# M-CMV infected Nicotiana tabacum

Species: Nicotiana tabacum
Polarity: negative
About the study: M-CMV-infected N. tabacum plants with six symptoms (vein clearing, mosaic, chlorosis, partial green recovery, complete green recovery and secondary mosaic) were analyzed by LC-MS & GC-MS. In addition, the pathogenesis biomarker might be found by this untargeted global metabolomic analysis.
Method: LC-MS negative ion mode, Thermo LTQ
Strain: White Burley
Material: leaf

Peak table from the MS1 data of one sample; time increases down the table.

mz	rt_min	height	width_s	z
312.3	4.14	7.6e2	2	-
412.5	4.14	6.8e2	4	-
352.3	4.14	6.1e2	15	-
317.2	4.15	4.4e3	2	-
849.4	4.15	2.9e3	3	1
705.5	4.15	1.2e3	5	-
453.4	4.15	1.2e3	2	-
840.4	4.15	9.5e2	2	-
871.3	4.15	8.3e2	5	-
218.2	4.15	8.0e2	6	-
872.3	4.15	7.8e2	3	-
306.3	4.15	6.4e2	2	-
402.3	4.16	5.4e3	2	1
390.1	4.16	1.9e3	4	-
316.3	4.16	1.7e3	2	-
844.4	4.16	9.6e2	3	-
866.5	4.16	9.3e2	4	-
510.3	4.16	9.0e2	4	-
841.4	4.16	8.6e2	5	-
338.2	4.16	8.0e2	11	-
736.2	4.16	7.4e2	8	-
511.6	4.16	6.8e2	4	-
459.3	4.16	6.3e2	4	-
411.0	4.16	5.4e3	2	1
677.3	4.16	2.3e3	3	1
365.2	4.16	2.3e3	3	-
943.4	4.16	1.9e3	4	1
598.4	4.16	1.1e3	3	-
826.7	4.16	1.0e3	3	-
653.3	4.16	7.2e2	4	-
320.6	4.16	7.1e2	3	-
711.7	4.16	6.9e2	6	-
440.6	4.16	6.8e2	12	-
297.4	4.17	3.1e3	2	1
154.2	4.17	3.0e3	2	-
94.0	4.17	2.4e3	143	-
153.1	4.17	2.0e3	11	-
296.4	4.17	1.8e3	2	-
607.4	4.17	1.5e3	3	-
388.9	4.17	1.0e3	4	-
